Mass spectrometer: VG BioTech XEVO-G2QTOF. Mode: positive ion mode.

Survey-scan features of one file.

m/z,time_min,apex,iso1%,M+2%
308.175,3.23,6.1e2,-,-
1140.279,3.23,3.4e2,-,-
277.169,3.24,3.9e2,-,-
975.235,3.24,3.2e2,54,-
130.965,3.24,4.9e2,-,-
1140.302,3.24,3.5e2,-,-
154.988,3.24,3.2e2,-,-
211.063,3.25,4.0e2,-,-
148.049,3.25,3.2e2,-,-
128.954,3.25,3.2e2,-,-
193.051,3.25,3.2e2,-,-
458.045,3.25,3.5e2,-,-
443.085,3.25,3.1e2,-,-
459.056,3.26,3.3e2,-,-
458.064,3.26,3.0e2,-,-
1155.296,3.26,3.5e2,-,-
137.058,3.26,3.1e2,-,-
443.094,3.26,7.6e2,-,-
165.054,3.26,7.5e2,-,-
243.084,3.26,3.1e2,-,-
111.019,3.26,4.3e2,-,-
128.950,3.27,6.3e2,-,-
169.977,3.27,5.4e2,-,-
1140.316,3.27,3.0e2,-,-
410.111,3.27,4.8e2,-,-
277.166,3.27,4.2e2,-,-
440.150,3.27,6.0e2,-,-
182.983,3.27,4.5e2,-,-
427.114,3.27,3.2e2,-,-
597.180,3.27,7.0e2,-,-
169.978,3.28,4.0e2,-,-
208.070,3.28,4.0e2,-,-
888.291,3.28,6.1e2,-,-
648.073,3.28,5.1e2,-,-
1481.445,3.28,4.5e2,-,-
208.066,3.29,3.8e2,-,-
648.083,3.29,4.8e2,-,-
579.174,3.29,5.8e2,-,-
1482.437,3.30,3.3e2,38,-
169.980,3.30,3.9e2,-,-
182.987,3.30,3.7e2,-,-
374.121,3.30,3.0e2,-,-
888.279,3.30,4.2e2,-,-
1139.325,3.30,3.9e2,-,-
887.298,3.31,4.9e2,-,-
423.126,3.31,3.0e2,-,-
649.080,3.31,3.2e2,-,-
186.956,3.32,8.1e2,-,-
287.059,3.32,4.4e2,-,-
1137.319,3.32,3.9e2,-,-
127.037,3.32,3.0e2,-,-
111.020,3.32,2.9e2,-,-
517.089,3.33,5.1e2,-,-
445.128,3.34,3.4e2,-,-
110.021,3.34,3.4e2,-,-
161.060,3.34,7.0e2,-,-
169.976,3.34,5.5e2,-,-
141.958,3.34,3.2e2,-,-
163.071,3.34,4.8e2,-,-
742.235,3.34,4.7e2,-,-
131.049,3.35,4.2e2,-,-
521.205,3.35,3.4e2,-,-
141.955,3.35,3.1e2,-,-
517.096,3.35,3.6e2,-,-
293.116,3.36,8.2e2,-,-
128.952,3.36,3.8e2,-,-
236.131,3.36,3.2e2,-,-
664.106,3.36,5.5e2,-,-
409.111,3.36,4.1e2,-,-
665.104,3.36,3.9e2,-,-
186.960,3.36,3.8e2,-,-
293.112,3.36,6.5e2,-,-
163.076,3.36,4.5e2,-,-
378.033,3.36,3.3e2,-,-
293.121,3.37,5.9e2,-,-
193.052,3.37,3.7e2,-,-
127.038,3.37,3.3e2,-,-
386.121,3.37,7.3e2,-,-
161.057,3.37,4.0e2,-,-
145.049,3.37,3.9e2,-,-
607.156,3.37,3.9e2,48,-
119.049,3.37,3.8e2,-,-
378.021,3.37,3.1e2,-,-
487.058,3.37,3.5e2,-,-
433.105,3.37,3.4e2,-,-
433.118,3.37,3.1e2,-,-
182.984,3.38,5.9e2,-,-
169.978,3.38,3.9e2,-,-
131.047,3.38,3.5e2,-,-
161.061,3.38,5.2e2,-,-
387.124,3.38,4.5e2,-,-
414.083,3.38,4.0e2,-,-
227.127,3.38,3.7e2,-,-
155.975,3.39,3.4e2,-,-
450.108,3.39,3.4e2,-,-
182.987,3.39,5.7e2,-,-
169.977,3.39,3.3e2,-,-
209.115,3.39,3.7e2,-,-
425.078,3.39,6.5e2,-,-
596.178,3.39,3.4e2,24,-
664.119,3.40,3.5e2,-,-
1259.367,3.40,2.9e2,-,-
182.083,3.40,3.8e2,-,-
141.958,3.40,3.0e2,-,-
441.051,3.40,6.2e2,-,-
425.093,3.40,8.0e2,-,-
596.169,3.40,4.8e2,-,-
176.039,3.40,4.0e2,-,-
308.112,3.40,8.1e2,-,-
433.110,3.40,3.0e2,-,-
450.112,3.40,2.9e2,-,-
209.119,3.41,4.1e2,-,-
1257.397,3.41,3.7e2,-,-
111.020,3.41,3.3e2,-,-
182.984,3.41,4.9e2,-,-
154.990,3.41,4.1e2,-,-
169.977,3.42,4.7e2,-,-
1259.335,3.42,6.3e2,-,-
1259.359,3.42,5.4e2,37,-
427.119,3.42,4.0e2,-,-
207.137,3.42,6.8e2,-,-
443.085,3.42,3.0e2,-,-
130.966,3.43,4.9e2,-,-
123.116,3.43,4.0e2,-,-
194.128,3.43,3.0e2,-,-
179.068,3.43,4.7e2,-,-
449.098,3.43,3.7e2,-,-
189.128,3.44,4.7e2,-,-
194.133,3.44,4.4e2,-,-
111.020,3.44,3.6e2,-,-
355.177,3.44,3.8e2,-,-
128.951,3.44,4.3e2,-,-
207.140,3.44,7.7e2,-,-
179.072,3.44,5.0e2,-,-
443.088,3.45,8.1e2,-,-
209.156,3.45,3.6e2,-,-
194.068,3.45,3.5e2,-,-
154.991,3.45,3.5e2,-,-
1259.381,3.45,5.2e2,-,-
175.116,3.45,3.6e2,-,-
110.020,3.45,3.0e2,-,-
182.984,3.45,3.5e2,-,-
355.184,3.45,3.2e2,-,-
741.219,3.45,3.8e2,-,-
355.119,3.46,5.9e2,-,-
325.105,3.46,3.2e2,-,-
459.057,3.46,5.5e2,33,31
119.049,3.46,5.3e2,-,-
209.154,3.46,4.2e2,-,-
175.079,3.46,3.8e2,-,-
182.063,3.46,7.5e2,-,-
458.059,3.47,5.6e2,-,-
463.055,3.47,3.0e2,-,-
450.193,3.47,6.6e2,-,-
427.111,3.47,5.4e2,-,-
613.173,3.47,4.1e2,-,-
422.157,3.47,3.6e2,-,-
174.096,3.47,5.8e2,-,-
175.035,3.47,4.4e2,-,-
1258.347,3.47,5.6e2,-,-
130.968,3.47,3.2e2,-,-
148.047,3.47,5.1e2,-,-
450.201,3.47,3.7e2,-,-
323.132,3.47,3.5e2,-,-
123.044,3.47,2.9e2,-,-
155.070,3.48,6.7e2,-,-
208.068,3.48,7.9e2,-,-
427.119,3.48,7.8e2,-,-
175.075,3.48,4.7e2,-,-
323.126,3.48,4.4e2,-,-
175.039,3.48,6.9e2,-,-
458.047,3.48,6.6e2,-,-
1359.356,3.49,3.7e2,-,-
95.049,3.49,5.7e2,-,-
182.984,3.49,3.5e2,-,-
432.187,3.49,3.3e2,-,-
166.056,3.49,3.0e2,-,-
224.066,3.49,5.7e2,-,-
154.992,3.49,4.0e2,-,-
613.165,3.49,4.5e2,-,-
1257.360,3.49,8.4e2,27,-
130.967,3.49,4.2e2,-,-
425.088,3.49,3.2e2,-,-
1329.334,3.50,3.4e2,-,-
397.156,3.50,2.9e2,-,-
177.055,3.50,4.2e2,-,-
169.977,3.51,4.5e2,-,-
224.066,3.51,4.2e2,-,-
158.966,3.51,7.5e2,-,-
397.163,3.51,3.3e2,-,-
325.110,3.52,4.2e2,-,-
355.112,3.52,3.2e2,-,-
269.055,3.52,3.5e2,-,-
355.119,3.52,5.3e2,-,-
452.033,3.52,3.2e2,-,-
239.065,3.52,7.7e2,-,-
400.124,3.52,7.2e2,30,-
219.062,3.53,5.1e2,-,-
132.081,3.53,4.4e2,-,-
161.083,3.53,8.2e2,-,-
